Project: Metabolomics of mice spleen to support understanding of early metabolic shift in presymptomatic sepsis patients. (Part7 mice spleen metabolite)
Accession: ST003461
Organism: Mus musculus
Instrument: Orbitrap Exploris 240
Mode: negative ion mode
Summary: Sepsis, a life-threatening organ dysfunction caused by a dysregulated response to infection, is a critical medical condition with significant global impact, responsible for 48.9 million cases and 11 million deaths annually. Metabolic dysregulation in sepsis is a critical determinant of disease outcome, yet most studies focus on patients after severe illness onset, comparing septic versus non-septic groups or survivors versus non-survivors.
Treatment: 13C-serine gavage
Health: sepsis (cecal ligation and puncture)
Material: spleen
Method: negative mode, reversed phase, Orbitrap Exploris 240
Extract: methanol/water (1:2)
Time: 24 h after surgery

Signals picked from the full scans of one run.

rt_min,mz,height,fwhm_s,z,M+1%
6.95,427.256,6.7e4,3,-,-
6.95,827.883,6.3e4,3,2,97
6.95,306.159,6.1e4,3,-,-
6.95,270.182,5.9e4,3,-,-
6.96,819.323,9.9e4,3,2,52
6.96,88.042,6.5e4,3,-,-
6.96,494.155,6.4e4,3,-,-
6.97,272.162,4.1e5,3,-,-
6.97,472.260,3.6e5,3,1,22
6.97,386.154,3.4e5,3,-,-
6.97,211.109,1.1e5,3,-,-
6.97,359.089,1.1e5,3,-,-
6.97,255.135,9.9e4,3,-,-
6.97,88.097,6.2e4,3,-,-
6.98,102.949,3.8e5,33,-,-
6.98,615.409,3.2e5,3,-,-
6.98,498.330,2.1e5,3,1,26
6.98,612.323,6.1e4,4,-,-
7.00,410.227,4.4e5,3,1,19
7.00,171.066,4.2e5,3,-,-
7.00,76.166,3.7e5,2,-,-
7.00,442.165,3.7e5,3,1,29
7.00,441.157,2.8e5,3,-,-
7.00,478.215,2.4e5,3,-,-
7.00,431.128,1.8e5,3,-,-
7.00,395.151,1.8e5,3,-,-
7.00,487.162,1.7e5,3,-,-
7.00,468.113,1.6e5,3,-,-
7.00,478.141,1.5e5,3,-,-
7.00,432.135,1.5e5,3,-,-
7.00,471.168,1.4e5,3,1,28
7.00,488.169,1.4e5,3,-,-
7.00,396.159,1.4e5,3,-,-
7.00,427.218,1.2e5,3,-,-
7.00,334.177,1.2e5,3,-,-
7.00,398.159,1.1e5,3,-,-
7.00,556.158,1.1e5,3,-,-
7.00,510.151,1.1e5,3,-,-
7.00,470.109,8.8e4,3,-,-
7.00,127.076,8.0e4,4,-,-
7.00,506.230,7.3e4,3,-,-
7.00,203.087,7.3e4,3,-,-
7.00,196.025,6.8e4,3,-,-
7.01,401.223,3.1e5,3,-,-
7.01,350.151,2.2e5,3,1,20
7.01,437.162,1.0e5,3,-,-
7.01,799.371,8.7e4,3,2,97
7.02,173.082,5.4e5,3,-,-
7.02,244.985,2.5e5,4,-,-
7.02,180.989,1.2e5,5,-,-
7.02,143.071,1.2e5,2,-,-
7.03,734.850,1.6e5,4,2,79
7.03,458.213,9.0e4,3,-,-
7.03,303.102,8.0e4,3,-,-
7.03,257.151,7.4e4,6,-,-
7.04,274.112,2.2e5,3,-,-
7.04,376.224,2.0e5,5,1,23
7.04,374.211,1.1e5,3,-,-
7.04,591.208,1.1e5,3,-,-
7.04,490.218,8.6e4,4,1,23
7.04,488.205,6.7e4,3,-,-
7.04,540.211,6.1e4,3,-,-
7.05,557.331,2.3e5,3,-,-
7.05,477.215,7.3e4,3,-,-
7.05,157.087,6.3e4,5,-,-
7.05,334.036,6.2e4,3,-,-
7.06,487.306,7.4e4,3,-,-
7.06,182.989,7.3e4,9,-,-
7.06,514.325,6.0e4,3,-,-
7.07,879.964,8.2e4,3,-,-
7.07,285.080,6.9e4,3,-,-
7.08,555.302,2.3e5,3,1,26
7.08,596.292,1.7e5,3,-,-
7.08,545.295,1.1e5,3,-,-
7.08,518.276,9.8e4,3,-,-
7.08,477.286,7.5e4,3,-,-
7.08,255.088,6.8e4,3,-,-
7.08,541.284,6.6e4,5,-,-
7.10,356.255,2.7e5,3,1,18
7.10,690.276,1.6e5,4,1,36
7.10,230.986,1.1e5,3,-,-
7.10,470.249,1.0e5,5,1,22
7.10,576.283,8.7e4,3,-,-
7.10,639.279,7.5e4,3,1,35
7.10,622.289,6.5e4,4,1,50
7.11,702.347,3.8e5,3,1,35
7.11,227.092,2.2e5,3,-,-
7.11,261.134,1.9e5,3,-,-
7.11,271.166,1.8e5,3,-,-
7.11,776.893,6.8e4,3,-,-
7.12,149.887,1.2e5,30,-,-
7.15,213.015,6.2e4,5,-,-
7.16,372.214,4.0e5,3,1,19
7.16,486.207,2.3e5,3,-,-
7.16,153.900,8.9e4,24,-,-
7.17,192.993,1.8e5,44,-,-
7.17,376.224,1.7e5,3,-,-
7.18,239.093,2.4e5,3,1,17
7.18,243.890,1.1e5,21,-,-
7.18,398.191,6.7e4,3,-,-
7.19,119.908,1.5e5,13,-,-
7.19,213.915,1.5e5,22,-,-
7.19,207.837,1.3e5,14,-,-
7.19,142.914,9.6e4,16,-,-
7.19,123.902,8.5e4,22,-,-
7.19,203.886,7.3e4,19,-,-
7.21,215.868,4.8e5,19,-,-
7.21,125.873,4.8e5,19,-,-
7.21,211.918,4.4e5,22,-,-
7.21,217.866,3.4e5,18,-,-
7.21,127.870,3.1e5,19,-,-
7.21,137.899,3.0e5,23,-,-
7.21,167.928,2.3e5,22,-,-
7.21,234.924,1.2e5,21,-,-
7.21,248.903,1.1e5,11,-,-
7.21,197.890,1.1e5,20,-,-
7.21,205.840,1.0e5,17,-,-
7.21,219.863,6.9e4,12,-,-
7.21,271.929,6.8e4,43,-,-
7.21,236.929,6.3e4,46,-,-
7.21,233.861,6.2e4,9,-,-
7.21,157.899,6.1e4,17,-,-
7.21,289.934,6.1e4,16,-,-
7.22,132.868,1.5e5,30,-,-
7.22,157.872,1.2e5,20,-,-
7.22,134.865,1.1e5,20,-,-
7.22,185.845,8.9e4,19,-,-
7.22,148.879,8.5e4,18,-,-
7.22,169.925,8.5e4,9,-,-
7.22,133.907,6.6e4,15,-,-
7.22,173.082,6.2e4,4,-,-
7.23,253.919,1.3e5,43,-,-
7.23,201.889,1.2e5,21,-,-
7.24,155.874,1.7e5,19,-,-
7.24,193.877,1.7e5,20,-,-
7.24,211.098,1.5e5,4,-,-
7.24,183.005,1.5e5,3,-,-
7.24,224.895,1.1e5,19,-,-
7.24,238.875,7.9e4,19,-,-
7.25,390.240,6.6e4,3,-,-
7.26,299.935,4.8e5,3,1,33
7.26,725.408,1.3e5,3,-,-
7.26,249.032,8.3e4,3,-,-
7.26,674.410,7.5e4,3,-,-
7.26,289.906,7.4e4,3,-,-
7.27,322.941,7.1e4,3,-,-
7.27,281.010,6.0e4,3,-,-
7.28,223.028,4.4e5,3,-,-
7.28,339.956,3.7e5,3,1,20
7.28,329.927,1.9e5,3,-,-
7.28,241.039,1.4e5,3,-,-
7.28,125.097,1.2e5,3,-,-
7.28,209.080,1.1e5,3,-,-
7.28,332.020,1.0e5,3,-,-
7.28,129.976,8.7e4,20,-,-
7.28,287.023,7.5e4,3,-,-
7.28,331.924,7.2e4,3,-,-
7.29,287.107,1.5e5,3,-,-
7.29,241.119,1.1e5,3,-,-
7.29,571.297,6.2e4,3,-,-
7.30,405.925,6.6e4,3,-,-
7.32,338.023,1.2e5,3,-,-
7.33,470.249,3.2e5,3,-,-
7.33,348.051,1.9e5,3,1,16
7.33,419.251,1.2e5,3,-,-
7.33,255.070,6.4e4,3,-,-
7.33,362.031,6.4e4,3,-,-
7.34,402.261,5.0e5,3,1,21
7.34,356.255,4.5e5,3,1,21
7.34,392.232,3.6e5,3,1,25
7.35,145.087,7.3e4,3,-,-
7.36,214.145,1.8e5,3,-,-
7.36,332.183,1.6e5,3,-,-
7.36,400.170,1.4e5,3,-,-
7.37,415.954,1.9e5,3,1,25
7.38,298.214,4.7e5,3,1,19
7.38,334.190,4.4e5,3,1,16
7.38,253.192,2.8e5,3,-,-
7.38,357.196,1.0e5,3,-,-
7.39,236.096,2.8e5,3,-,-
7.39,385.961,2.3e5,3,-,-
7.39,241.039,1.3e5,3,-,-
7.39,757.381,1.2e5,3,1,49
7.39,255.062,1.1e5,3,-,-
7.39,224.027,6.8e4,3,-,-
7.39,102.934,6.0e4,10,-,-
7.40,69.493,1.8e5,2,-,-
7.40,74.605,1.2e5,3,-,-
7.40,73.491,9.2e4,3,-,-
7.40,771.359,8.4e4,3,-,-
7.40,76.493,8.2e4,3,-,-
7.41,287.198,2.1e5,3,-,-
7.41,514.307,1.8e5,3,1,25
7.41,185.082,1.2e5,4,-,-
7.44,309.101,4.3e5,3,1,16
7.44,387.239,1.1e5,3,-,-
7.44,210.077,7.7e4,3,-,-
7.46,300.026,2.2e5,4,-,-
7.46,431.030,2.0e5,3,1,24
7.46,415.954,1.9e5,3,1,27
7.46,301.023,1.6e5,3,-,-
7.46,353.013,6.8e4,3,-,-
7.48,386.230,7.1e4,3,-,-
7.49,165.979,2.1e5,3,-,-
7.49,159.103,6.3e4,3,-,-
7.50,201.113,4.1e5,3,1,11
7.50,935.829,9.9e4,2,-,-
7.51,241.039,7.9e4,4,-,-
7.51,385.961,7.1e4,3,-,-
7.52,231.103,1.4e5,3,-,-
7.54,185.118,9.4e4,3,-,-
7.54,269.086,6.8e4,3,-,-
7.55,144.962,8.3e4,3,-,-
7.55,190.949,7.0e4,2,-,-
7.56,228.160,2.9e5,3,-,-
7.56,294.065,6.6e4,3,-,-
7.58,417.213,8.4e4,4,-,-
7.59,250.976,2.5e5,3,-,-
7.59,134.987,1.5e5,5,-,-
7.59,345.155,1.1e5,3,-,-
7.59,152.035,9.0e4,3,-,-
7.59,287.150,7.1e4,3,-,-
7.63,309.101,3.5e5,3,1,16
7.63,221.082,9.0e4,3,-,-
7.65,631.404,4.8e5,3,1,29
7.65,614.414,4.6e5,3,1,40
7.65,568.408,3.9e5,3,1,32
7.65,604.385,3.9e5,3,1,29
7.65,627.392,3.0e5,3,-,-
7.68,215.129,4.3e5,3,-,-
7.68,299.198,3.4e5,3,-,-
7.68,431.229,2.3e5,3,1,21
7.68,413.191,6.9e4,4,-,-
7.69,373.045,1.2e5,4,-,-
7.69,329.085,1.0e5,3,-,-
7.69,489.973,6.4e4,11,-,-
7.70,403.954,7.5e4,9,-,-
7.72,102.949,3.4e5,7,-,-
7.72,387.099,2.3e5,3,-,-
7.72,199.134,1.8e5,3,-,-
7.72,173.118,1.4e5,3,-,-
7.72,283.101,6.7e4,3,-,-
7.73,281.027,1.8e5,3,-,-
7.73,298.047,1.3e5,3,-,-
7.73,299.044,8.6e4,3,-,-
7.73,405.942,8.1e4,3,-,-
7.73,223.028,7.2e4,4,-,-
7.76,426.968,1.2e5,3,-,-
7.76,416.207,9.9e4,3,-,-
7.76,348.220,7.0e4,3,-,-
7.77,143.935,1.3e5,12,-,-
7.78,133.907,7.3e4,14,-,-
7.79,459.981,1.4e5,3,-,-
7.79,253.145,1.4e5,3,-,-
7.80,193.087,1.0e5,3,-,-
7.81,102.934,7.5e4,26,-,-
7.81,384.935,6.8e4,75,-,-
7.82,381.987,4.7e5,3,-,-
7.82,363.925,1.8e5,3,-,-
7.82,371.958,1.8e5,3,-,-
7.82,370.003,1.6e5,3,-,-
7.82,447.980,1.4e5,2,-,-
7.82,427.989,1.4e5,3,-,-
7.82,355.029,1.3e5,3,-,-
7.82,686.752,9.5e4,76,1,22
7.82,377.947,7.8e4,3,-,-
7.82,386.931,6.8e4,3,-,-
7.83,396.960,5.4e5,3,1,23
7.83,451.970,1.9e5,3,1,31
7.83,365.922,1.3e5,3,-,-
7.83,239.060,9.5e4,3,-,-
7.83,321.982,8.3e4,3,-,-
7.85,99.926,1.2e5,7,-,-
7.85,229.145,1.1e5,3,-,-
7.85,462.878,1.0e5,69,-,-
7.85,315.229,7.7e4,3,-,-
7.85,223.902,6.8e4,13,-,-
7.85,488.829,6.7e4,67,-,-
7.87,384.861,7.2e4,51,-,-
7.88,133.907,1.0e5,5,-,-
7.90,315.181,1.1e5,3,-,-
7.91,488.238,2.4e5,3,1,25
7.91,420.251,9.3e4,3,-,-
7.92,443.949,1.5e5,3,-,-
7.96,438.099,1.8e5,3,-,-
7.96,407.169,1.3e5,3,-,-
7.96,239.067,1.1e5,4,-,-
7.96,418.041,9.6e4,3,-,-
7.96,223.134,8.1e4,3,-,-
7.96,236.105,7.2e4,3,-,-
7.97,428.070,2.0e5,3,-,-
7.97,470.838,8.0e4,76,-,-
7.97,180.067,6.5e4,4,-,-
7.99,102.949,3.9e5,18,-,-
7.99,618.764,2.0e5,77,-,-
7.99,571.321,6.4e4,3,-,-
8.02,239.129,3.2e5,3,-,-
8.02,195.139,1.2e5,3,-,-
8.02,200.859,6.0e4,11,-,-
8.03,331.249,2.9e5,3,-,-
8.03,473.996,1.0e5,7,1,36
8.03,792.690,9.3e4,68,-,-
8.03,102.933,6.6e4,7,-,-
8.04,194.082,9.6e4,3,-,-
8.05,429.988,2.5e5,3,-,-
8.05,419.959,1.7e5,3,-,-
8.05,243.160,1.2e5,3,-,-
8.07,462.889,9.9e4,28,-,-
8.08,682.150,2.8e5,3,1,41
8.08,646.189,2.0e5,3,1,66
8.08,143.935,1.5e5,59,-,-
8.08,750.138,1.4e5,3,-,-
8.08,421.227,1.3e5,7,-,-
8.08,728.156,1.2e5,3,1,29
8.08,746.114,1.1e5,3,1,55
8.08,805.091,9.0e4,3,-,-
8.10,384.161,2.2e5,5,1,24
8.10,658.173,1.9e5,3,1,38
8.10,435.206,1.5e5,3,-,-
8.10,760.093,1.5e5,3,1,40
8.10,412.192,1.1e5,4,-,-
8.10,73.353,1.1e5,3,-,-
8.10,601.324,1.1e5,3,-,-
8.10,446.161,8.4e4,12,-,-
8.10,533.774,8.3e4,45,1,56
8.10,814.101,7.1e4,3,-,-
8.11,390.044,3.0e5,3,-,-
8.11,380.015,2.2e5,3,-,-
8.11,344.038,1.3e5,3,-,-
8.11,299.150,1.1e5,3,-,-
8.11,334.010,1.0e5,3,-,-
8.11,362.049,9.9e4,3,-,-
8.12,227.165,1.5e5,3,-,-
8.12,346.054,1.0e5,4,-,-
8.12,102.934,7.0e4,10,-,-
8.13,336.025,8.6e4,3,-,-
8.14,411.306,1.0e5,3,-,-
8.16,542.822,8.5e4,79,-,-
8.17,122.894,7.7e4,49,-,-
8.18,223.901,8.4e4,27,-,-
8.19,245.887,6.1e4,63,-,-
8.22,601.762,7.6e4,74,-,-
8.23,194.082,3.1e5,3,-,-
8.23,462.805,8.9e4,91,-,-
8.25,136.902,6.0e4,48,-,-
8.26,269.877,6.0e4,34,-,-
8.27,102.933,7.7e4,9,-,-
8.28,470.979,2.6e5,3,-,-
8.28,456.006,1.8e5,3,-,-
8.28,534.805,1.5e5,57,1,14
8.28,525.989,1.4e5,3,1,35
8.28,524.849,1.2e5,52,-,-
8.28,602.793,9.9e4,42,-,-
8.28,444.022,9.0e4,3,-,-
8.28,396.891,7.6e4,79,-,-
8.28,445.977,6.7e4,3,-,-
8.28,451.968,6.2e4,3,-,-
8.29,297.827,6.9e4,56,-,-
8.29,589.762,6.9e4,71,-,-
8.34,229.874,9.4e4,64,-,-
8.35,142.914,2.5e5,42,-,-
8.35,119.908,2.0e5,61,-,-
8.35,186.904,1.4e5,7,-,-
8.35,293.885,1.1e5,42,-,-
8.35,161.850,1.0e5,40,-,-
8.35,145.924,8.3e4,5,-,-
8.35,228.908,6.0e4,41,-,-
8.36,472.834,5.3e5,90,-,-
8.36,608.809,1.3e5,79,-,-
8.36,676.797,7.3e4,41,-,-
8.37,540.822,2.3e5,80,-,-
8.37,183.848,2.1e5,54,-,-
8.37,253.919,1.5e5,71,-,-
8.37,316.948,1.2e5,41,-,-
8.37,223.901,1.1e5,24,-,-
8.37,236.929,1.1e5,59,-,-
8.37,271.893,7.3e4,58,-,-
8.37,271.929,7.2e4,69,-,-
8.37,151.884,7.0e4,39,-,-
8.38,371.901,8.9e4,75,-,-
8.38,411.881,7.1e4,25,-,-
8.38,530.866,6.6e4,76,-,-
8.38,219.950,6.5e4,7,-,-
8.39,521.774,1.4e5,71,-,-
8.39,420.841,1.1e5,72,-,-
8.39,209.923,6.5e4,29,-,-
8.41,343.260,3.0e5,3,-,-
8.41,123.902,2.0e5,53,-,-
8.41,242.887,7.5e4,44,-,-
8.43,286.051,8.4e4,3,-,-
8.43,473.836,7.5e4,42,-,-
8.44,328.213,1.7e5,3,-,-
8.44,670.780,6.9e4,53,-,-
8.44,688.753,6.1e4,15,-,-
8.44,439.888,5.9e4,75,-,-
8.45,394.890,4.6e5,84,-,-
8.45,195.874,9.5e4,59,-,-
8.45,102.934,7.1e4,5,-,-
8.46,456.862,1.5e5,61,-,-
8.46,88.933,6.1e4,15,-,-
